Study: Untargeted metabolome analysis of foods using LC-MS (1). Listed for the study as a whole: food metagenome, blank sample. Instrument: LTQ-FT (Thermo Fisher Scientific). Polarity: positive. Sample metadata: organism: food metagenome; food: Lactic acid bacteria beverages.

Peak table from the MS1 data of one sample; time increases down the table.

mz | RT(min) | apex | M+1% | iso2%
366.950 | 8.05 | 9.9e4 | - | -
280.993 | 9.34 | 1.3e5 | - | -
690.544 | 9.40 | 1.0e5 | - | -
528.384 | 9.43 | 7.7e4 | 45 | -
552.404 | 9.48 | 8.5e4 | - | -
552.411 | 9.51 | 8.7e4 | - | -
398.426 | 9.54 | 1.0e5 | - | -
613.830 | 9.59 | 7.8e4 | - | -
552.424 | 9.61 | 1.0e5 | - | -
280.993 | 9.64 | 3.0e5 | 17 | -
585.374 | 9.64 | 8.4e4 | 36 | -
424.942 | 9.64 | 8.2e4 | - | -
690.529 | 9.66 | 1.8e5 | - | -
536.372 | 9.66 | 1.0e5 | - | -
520.395 | 9.69 | 1.1e5 | - | -
552.432 | 9.69 | 1.1e5 | - | -
296.970 | 9.72 | 4.7e5 | - | -
208.039 | 9.72 | 1.9e5 | - | -
361.949 | 9.72 | 1.2e5 | - | -
499.882 | 9.72 | 9.7e4 | - | -
471.394 | 9.74 | 1.8e5 | - | -
518.087 | 9.74 | 7.4e4 | - | -
463.405 | 9.77 | 2.0e5 | - | -
613.821 | 9.77 | 1.4e5 | - | -
610.561 | 9.77 | 1.2e5 | - | -
789.186 | 9.77 | 1.1e5 | - | -
629.840 | 9.77 | 1.1e5 | 42 | -
847.067 | 9.77 | 1.0e5 | - | -
552.437 | 9.77 | 8.8e4 | - | -
843.093 | 9.80 | 2.2e5 | - | -
213.017 | 9.80 | 1.6e5 | - | -
846.070 | 9.80 | 1.0e5 | - | -
455.416 | 9.80 | 9.8e4 | 57 | -
615.793 | 9.80 | 8.4e4 | - | -
296.970 | 9.82 | 5.2e5 | 7 | -
280.993 | 9.82 | 3.3e5 | - | -
398.426 | 9.82 | 1.9e5 | - | -
613.810 | 9.82 | 1.8e5 | - | -
789.171 | 9.82 | 1.3e5 | - | -
424.949 | 9.82 | 9.1e4 | - | -
648.840 | 9.82 | 7.9e4 | - | -
426.928 | 9.85 | 3.0e5 | - | -
690.491 | 9.85 | 1.6e5 | - | -
406.415 | 9.85 | 1.5e5 | - | -
613.775 | 9.85 | 1.4e5 | - | -
552.399 | 9.85 | 7.9e4 | - | -
213.018 | 9.87 | 2.3e5 | - | -
515.859 | 9.87 | 1.1e5 | - | -
562.202 | 9.87 | 1.1e5 | - | -
528.885 | 9.87 | 7.5e4 | - | -
964.822 | 9.90 | 2.3e5 | - | -
208.039 | 9.90 | 2.2e5 | 12 | -
962.238 | 9.90 | 2.1e5 | - | -
562.951 | 9.90 | 2.1e5 | - | -
614.739 | 9.90 | 2.0e5 | - | -
519.210 | 9.90 | 2.0e5 | 38 | -
612.643 | 9.90 | 1.9e5 | - | -
562.070 | 9.90 | 1.9e5 | - | -
967.419 | 9.90 | 1.8e5 | - | -
750.202 | 9.90 | 1.7e5 | - | -
561.192 | 9.90 | 1.6e5 | - | -
516.969 | 9.90 | 1.6e5 | - | -
1124.107 | 9.90 | 1.6e5 | - | -
1120.602 | 9.90 | 1.5e5 | - | -
560.317 | 9.90 | 1.5e5 | - | -
563.834 | 9.90 | 1.4e5 | - | -
1127.634 | 9.90 | 1.3e5 | - | -
1122.351 | 9.90 | 1.2e5 | - | -
518.461 | 9.90 | 1.1e5 | - | -
481.131 | 9.90 | 1.1e5 | - | -
341.436 | 9.90 | 1.1e5 | - | -
613.689 | 9.90 | 1.0e5 | - | -
499.882 | 9.90 | 1.0e5 | - | -
1125.868 | 9.90 | 1.0e5 | - | -
424.934 | 9.90 | 9.8e4 | - | -
839.155 | 9.90 | 9.8e4 | - | -
966.119 | 9.90 | 9.2e4 | - | -
518.835 | 9.90 | 8.7e4 | 41 | -
601.352 | 9.90 | 8.1e4 | - | -
572.848 | 9.90 | 8.1e4 | - | -
483.722 | 9.90 | 8.0e4 | - | -
674.480 | 9.90 | 7.9e4 | - | -
735.478 | 9.90 | 7.8e4 | - | -
532.557 | 9.90 | 7.5e4 | - | -
528.384 | 9.93 | 2.4e5 | 20 | -
613.791 | 9.93 | 2.2e5 | - | -
517.714 | 9.93 | 1.9e5 | - | -
677.022 | 9.93 | 1.6e5 | - | -
789.153 | 9.93 | 1.5e5 | - | -
208.038 | 9.93 | 1.4e5 | 19 | -
552.413 | 9.93 | 1.4e5 | - | -
959.669 | 9.93 | 1.4e5 | - | -
536.373 | 9.93 | 1.4e5 | - | -
748.639 | 9.93 | 1.4e5 | - | -
747.083 | 9.93 | 1.3e5 | - | -
673.216 | 9.93 | 1.3e5 | - | -
394.586 | 9.93 | 1.2e5 | - | -
1380.977 | 9.93 | 1.1e5 | - | -
424.937 | 9.93 | 1.1e5 | - | -
537.885 | 9.93 | 1.0e5 | - | -
920.673 | 9.93 | 1.0e5 | - | -
605.522 | 9.93 | 9.3e4 | 37 | -
502.195 | 9.93 | 8.5e4 | - | -
845.075 | 9.93 | 8.4e4 | - | -
494.565 | 9.93 | 8.1e4 | 50 | -
671.958 | 9.93 | 7.8e4 | - | -
610.847 | 9.93 | 7.6e4 | 65 | -
690.512 | 9.95 | 2.3e5 | - | -
361.949 | 9.95 | 1.8e5 | 26 | -
675.749 | 9.95 | 1.4e5 | - | -
593.363 | 9.95 | 1.3e5 | 43 | -
460.348 | 9.95 | 9.5e4 | - | -
654.166 | 9.95 | 9.3e4 | - | -
1104.797 | 9.95 | 8.6e4 | - | -
1343.867 | 9.95 | 8.4e4 | - | -
556.886 | 9.98 | 1.1e5 | - | -
167.012 | 9.98 | 1.0e5 | - | -
645.817 | 9.98 | 7.8e4 | - | -
613.811 | 10.01 | 1.8e5 | - | -
471.218 | 10.18 | 2.5e5 | 18 | -
614.810 | 10.72 | 9.0e4 | - | -
546.823 | 10.72 | 8.1e4 | 11 | -
630.784 | 10.74 | 9.7e4 | - | -
478.835 | 10.74 | 8.3e4 | - | -
766.760 | 10.74 | 7.8e4 | 13 | 21
714.746 | 10.77 | 8.6e4 | - | -
698.772 | 10.77 | 8.3e4 | 16 | 32
782.734 | 10.77 | 7.7e4 | 27 | 40
646.758 | 10.79 | 1.0e5 | 9 | 36
1337.424 | 10.85 | 1.0e5 | 54 | 23
562.797 | 10.85 | 1.0e5 | - | -
1353.398 | 10.85 | 9.3e4 | - | -
1175.370 | 10.90 | 2.3e5 | 43 | 16
1259.333 | 10.93 | 9.8e4 | 51 | 25
730.720 | 10.96 | 1.0e5 | - | -
494.809 | 10.98 | 8.2e4 | - | -
814.681 | 10.98 | 8.1e4 | - | -
662.732 | 11.01 | 1.2e5 | 14 | 48
578.771 | 11.01 | 1.1e5 | - | -
426.822 | 11.01 | 1.0e5 | - | -
594.745 | 11.03 | 1.4e5 | 7 | 46
510.784 | 11.03 | 1.3e5 | - | -
746.694 | 11.03 | 1.2e5 | - | -
762.668 | 11.03 | 1.1e5 | - | -
358.835 | 11.03 | 1.1e5 | - | -
830.655 | 11.03 | 9.6e4 | 17 | 52
898.643 | 11.03 | 7.7e4 | - | -
678.707 | 11.06 | 1.5e5 | 15 | 47
526.757 | 11.06 | 1.5e5 | - | -
610.719 | 11.06 | 1.4e5 | - | -
290.847 | 11.06 | 1.3e5 | - | -
274.873 | 11.06 | 1.2e5 | - | -
694.681 | 11.06 | 1.1e5 | - | -
442.796 | 11.06 | 1.1e5 | - | -
542.731 | 11.06 | 9.7e4 | - | -
778.643 | 11.06 | 8.2e4 | - | -
846.630 | 11.06 | 7.9e4 | - | -
930.590 | 11.06 | 7.7e4 | - | -
374.809 | 11.06 | 7.6e4 | - | -
613.774 | 11.06 | 7.5e4 | - | -
690.494 | 11.06 | 7.4e4 | - | -
848.627 | 11.06 | 7.4e4 | - | -
612.717 | 11.06 | 7.4e4 | - | -
1097.280 | 11.11 | 8.5e4 | 46 | -
951.200 | 11.14 | 1.3e5 | 35 | 14
1113.254 | 11.14 | 1.2e5 | 49 | 29
1029.291 | 11.16 | 1.2e6 | 35 | 12
1191.345 | 11.16 | 6.5e5 | 41 | 18
1013.318 | 11.16 | 2.8e5 | 38 | 13
789.147 | 11.16 | 9.2e4 | 26 | -
867.237 | 11.18 | 1.2e6 | 30 | 7
851.264 | 11.18 | 2.4e5 | 28 | 9
1008.362 | 11.18 | 8.3e4 | 44 | -
846.310 | 11.18 | 8.0e4 | 33 | -
705.183 | 11.21 | 2.4e6 | 21 | 4
689.211 | 11.21 | 3.7e5 | 23 | 5
684.256 | 11.23 | 1.8e5 | - | -
1153.390 | 11.23 | 1.5e5 | 51 | 19
1371.409 | 11.23 | 9.8e4 | 74 | 29
672.176 | 11.23 | 9.7e4 | 28 | -
543.132 | 11.26 | 5.6e5 | 17 | 8
991.337 | 11.26 | 2.2e5 | 39 | -
927.260 | 11.26 | 2.1e5 | 36 | -
1089.314 | 11.26 | 1.7e5 | 43 | -
742.262 | 11.26 | 1.7e5 | 32 | -
882.286 | 11.26 | 1.6e5 | 39 | -
1209.356 | 11.26 | 1.3e5 | 61 | 22
1251.367 | 11.26 | 8.5e4 | 50 | -
527.159 | 11.26 | 7.6e4 | 18 | -
765.207 | 11.28 | 4.8e5 | 23 | 8
1047.304 | 11.28 | 4.0e5 | 34 | 12
365.105 | 11.28 | 1.9e5 | - | -
580.209 | 11.28 | 1.6e5 | 17 | -
720.233 | 11.28 | 1.4e5 | 26 | -
1031.329 | 11.28 | 1.1e5 | 42 | -
378.116 | 11.28 | 1.0e5 | 14 | -
381.079 | 11.31 | 1.3e6 | 10 | 6
707.222 | 11.31 | 1.2e6 | 21 | 6
558.180 | 11.31 | 8.5e5 | 15 | 3
885.250 | 11.31 | 5.4e5 | 29 | 8
418.156 | 11.31 | 4.9e5 | 14 | 11
603.154 | 11.31 | 4.9e5 | 18 | 3
1107.325 | 11.31 | 2.3e5 | 45 | 19
351.176 | 11.31 | 2.3e5 | 15 | -
869.276 | 11.31 | 1.9e5 | 29 | -
448.166 | 11.31 | 1.8e5 | 14 | -
522.203 | 11.31 | 1.1e5 | 26 | -
1269.378 | 11.31 | 8.8e4 | - | -
1171.403 | 11.31 | 8.5e4 | 57 | 23
723.195 | 11.34 | 2.4e6 | 20 | 3
945.272 | 11.34 | 5.8e5 | 28 | 10
1009.348 | 11.34 | 4.0e5 | 37 | 13
360.150 | 11.34 | 1.9e5 | 12 | -
325.113 | 11.34 | 1.2e5 | - | -
760.274 | 11.34 | 1.1e5 | 26 | -
864.322 | 11.34 | 8.5e4 | 30 | -
783.216 | 11.37 | 2.4e6 | 23 | -
441.101 | 11.37 | 1.0e6 | 10 | 3
829.284 | 11.37 | 5.8e5 | 30 | 9
702.268 | 11.37 | 3.1e5 | 25 | 7
487.166 | 11.37 | 1.4e5 | - | -
344.127 | 11.37 | 9.1e4 | - | -
515.138 | 11.37 | 7.7e4 | - | -
847.292 | 11.40 | 2.6e6 | 30 | 8
667.207 | 11.42 | 1.4e5 | 25 | -
476.161 | 11.45 | 5.4e5 | 15 | -
685.192 | 11.45 | 2.3e5 | - | -
685.261 | 11.45 | 2.2e5 | 26 | 6
685.238 | 11.48 | 2.8e7 | 25 | 6
432.172 | 11.48 | 3.1e5 | 14 | -
667.228 | 11.51 | 2.9e6 | 23 | 4
546.204 | 11.51 | 5.0e5 | 19 | -
685.219 | 11.53 | 1.0e6 | 28 | 5
462.182 | 11.55 | 6.5e5 | 16 | 3
258.108 | 11.55 | 3.1e5 | 16 | -
258.110 | 11.61 | 3.1e6 | 6 | 1
490.176 | 11.63 | 2.7e6 | 17 | 2
456.183 | 11.63 | 2.8e5 | 13 | -
690.496 | 11.63 | 7.9e4 | - | -
613.777 | 11.63 | 7.6e4 | - | -
652.230 | 11.63 | 7.4e4 | 19 | -
686.201 | 11.66 | 7.5e4 | - | -
325.110 | 11.68 | 8.2e4 | - | -
258.103 | 11.68 | 7.8e4 | - | -
343.123 | 11.71 | 2.7e6 | 10 | 2
279.047 | 11.71 | 2.2e5 | - | -
258.110 | 11.74 | 1.5e6 | - | -
505.177 | 11.74 | 3.1e5 | 19 | -
423.090 | 11.90 | 1.6e5 | - | -
327.117 | 11.98 | 9.5e4 | 11 | -
325.102 | 12.10 | 9.7e4 | 27 | -
487.165 | 12.12 | 8.7e5 | 18 | -
811.272 | 12.12 | 2.7e5 | 34 | 12
289.092 | 12.12 | 2.1e5 | - | -
973.325 | 12.12 | 1.2e5 | - | -
307.102 | 12.12 | 8.4e4 | 17 | -
385.170 | 12.12 | 8.1e4 | 16 | -
649.217 | 12.15 | 2.8e6 | 23 | 5
325.112 | 12.17 | 1.2e7 | 8 | -
649.198 | 12.17 | 1.4e5 | 23 | -
384.150 | 12.17 | 8.1e4 | 22 | -
310.113 | 12.23 | 2.4e5 | 12 | -
342.139 | 12.26 | 9.4e4 | 15 | -
363.069 | 12.26 | 8.2e4 | - | -
585.142 | 12.26 | 7.8e4 | 18 | -
385.170 | 12.26 | 7.5e4 | 21 | -
525.122 | 12.29 | 1.3e5 | 17 | -
504.192 | 12.29 | 9.2e4 | 26 | -
668.233 | 12.29 | 8.5e4 | - | -
458.187 | 12.31 | 2.7e5 | 19 | -
687.174 | 12.34 | 7.8e4 | 26 | -
543.132 | 12.41 | 2.0e5 | 21 | 7
490.176 | 12.41 | 1.3e5 | 21 | -
522.203 | 12.43 | 1.5e5 | 16 | -
705.185 | 12.46 | 1.0e5 | - | -
684.255 | 12.46 | 7.4e4 | 33 | -
783.216 | 12.49 | 1.9e5 | - | -
704.212 | 12.52 | 8.3e4 | - | -
381.079 | 12.58 | 2.9e5 | 12 | 7
360.150 | 12.58 | 2.6e5 | 15 | -
738.150 | 12.61 | 2.6e5 | 23 | 5
576.098 | 12.61 | 1.2e5 | 23 | -
883.256 | 12.61 | 8.8e4 | 65 | -
702.266 | 12.64 | 1.9e5 | 28 | 6
723.194 | 12.67 | 2.2e5 | 28 | 6
707.221 | 12.67 | 1.3e5 | - | -
712.199 | 12.70 | 8.8e4 | 69 | -
576.098 | 12.81 | 1.0e5 | - | -
690.538 | 12.99 | 2.5e5 | - | -
613.819 | 12.99 | 2.3e5 | - | -
750.202 | 12.99 | 1.8e5 | - | -
789.183 | 12.99 | 1.7e5 | - | -
552.436 | 12.99 | 1.6e5 | - | -
204.086 | 12.99 | 1.5e5 | 16 | -
560.754 | 12.99 | 1.1e5 | - | -
841.119 | 12.99 | 1.1e5 | - | -
424.955 | 12.99 | 1.1e5 | - | -
483.072 | 12.99 | 1.0e5 | - | -
846.070 | 12.99 | 1.0e5 | 85 | -
610.561 | 12.99 | 9.5e4 | - | -
920.711 | 12.99 | 9.4e4 | - | -
481.131 | 12.99 | 9.0e4 | - | -
259.081 | 12.99 | 8.6e4 | - | -
502.217 | 12.99 | 8.5e4 | - | -
839.155 | 12.99 | 8.1e4 | - | -
613.690 | 12.99 | 7.7e4 | - | -
751.771 | 12.99 | 7.4e4 | - | -
325.112 | 13.02 | 1.4e7 | 10 | 1
487.165 | 13.02 | 4.4e6 | 17 | 2
505.176 | 13.02 | 1.4e6 | 18 | -
307.102 | 13.02 | 9.8e5 | 10 | -
469.155 | 13.02 | 9.6e5 | 21 | -
427.144 | 13.02 | 8.6e5 | 15 | -
451.144 | 13.02 | 6.9e5 | 20 | -
289.091 | 13.02 | 6.0e5 | 14 | -
457.155 | 13.02 | 4.5e5 | 17 | -
295.102 | 13.02 | 4.3e5 | 18 | -
265.092 | 13.02 | 4.1e5 | - | -
279.107 | 13.02 | 4.1e5 | 13 | -
649.218 | 13.02 | 3.6e5 | 22 | -
562.951 | 13.02 | 2.5e5 | - | -
385.170 | 13.02 | 2.2e5 | 13 | -
964.822 | 13.02 | 2.2e5 | - | -
561.192 | 13.02 | 2.1e5 | - | -
517.714 | 13.02 | 2.0e5 | - | -
204.086 | 13.02 | 2.0e5 | 12 | -
441.160 | 13.02 | 1.9e5 | - | -
690.512 | 13.02 | 1.9e5 | - | -
433.133 | 13.02 | 1.9e5 | - | -
613.791 | 13.02 | 1.9e5 | - | -
614.740 | 13.02 | 1.8e5 | - | -
563.834 | 13.02 | 1.7e5 | - | -
612.643 | 13.02 | 1.6e5 | - | -
967.420 | 13.02 | 1.6e5 | - | -
747.082 | 13.02 | 1.6e5 | - | -
405.139 | 13.02 | 1.6e5 | - | -
385.145 | 13.02 | 1.5e5 | - | -
397.134 | 13.02 | 1.5e5 | - | -
265.090 | 13.02 | 1.5e5 | - | -
673.216 | 13.02 | 1.5e5 | - | -
367.123 | 13.02 | 1.4e5 | - | -
409.134 | 13.02 | 1.4e5 | - | -
279.106 | 13.02 | 1.4e5 | 23 | -
677.022 | 13.02 | 1.4e5 | - | -
1120.601 | 13.02 | 1.3e5 | - | -
439.144 | 13.02 | 1.3e5 | - | -
789.152 | 13.02 | 1.3e5 | - | -
243.086 | 13.02 | 1.3e5 | - | -
675.749 | 13.02 | 1.2e5 | - | -
552.413 | 13.02 | 1.2e5 | - | -
1127.635 | 13.02 | 1.1e5 | - | -
379.123 | 13.02 | 1.1e5 | - | -
674.480 | 13.02 | 1.1e5 | - | -
277.091 | 13.02 | 1.0e5 | - | -
353.107 | 13.02 | 1.0e5 | - | -
247.081 | 13.02 | 1.0e5 | - | -
562.070 | 13.02 | 9.8e4 | - | -
520.714 | 13.02 | 9.3e4 | - | -
1125.868 | 13.02 | 9.3e4 | - | -
394.584 | 13.02 | 9.3e4 | - | -
271.081 | 13.02 | 8.6e4 | - | -
1380.971 | 13.02 | 8.5e4 | - | -
459.170 | 13.02 | 8.5e4 | - | -
424.936 | 13.02 | 8.4e4 | - | -
520.338 | 13.02 | 8.1e4 | - | -
529.176 | 13.02 | 8.0e4 | - | -
671.957 | 13.02 | 7.9e4 | - | -
482.100 | 13.02 | 7.9e4 | - | -
475.165 | 13.02 | 7.8e4 | - | -
613.196 | 13.02 | 7.5e4 | - | -
423.149 | 13.02 | 7.4e4 | - | -
217.071 | 13.02 | 7.4e4 | - | -
552.421 | 13.04 | 9.3e4 | - | -
355.123 | 13.04 | 7.9e4 | - | -
360.150 | 13.06 | 1.5e5 | - | -
613.812 | 13.06 | 1.2e5 | - | -
342.139 | 13.06 | 8.5e4 | - | -
613.800 | 13.13 | 1.4e5 | - | -
504.191 | 13.13 | 9.8e4 | - | -
690.524 | 13.16 | 1.6e5 | - | -
789.166 | 13.16 | 1.1e5 | - | -
442.191 | 13.23 | 9.6e4 | 20 | -
460.202 | 13.26 | 1.2e6 | 19 | 2
298.149 | 13.26 | 3.4e5 | - | -
738.149 | 13.31 | 1.3e5 | 28 | -
930.177 | 13.31 | 8.0e4 | 68 | 20
690.515 | 13.34 | 1.1e5 | - | -
789.155 | 13.34 | 7.8e4 | - | -
588.061 | 13.36 | 2.5e5 | - | -
606.071 | 13.36 | 1.0e5 | - | -
360.150 | 13.36 | 9.1e4 | 15 | -
973.323 | 13.39 | 1.8e5 | 40 | -
426.009 | 13.39 | 1.2e5 | 16 | -
354.175 | 13.39 | 1.2e5 | - | -
307.102 | 13.42 | 2.9e5 | 13 | -
295.102 | 13.42 | 1.1e5 | 14 | -
289.091 | 13.45 | 1.9e5 | - | -
204.087 | 13.45 | 1.6e5 | 15 | -
613.822 | 13.45 | 1.1e5 | - | -
552.435 | 13.45 | 9.3e4 | - | -
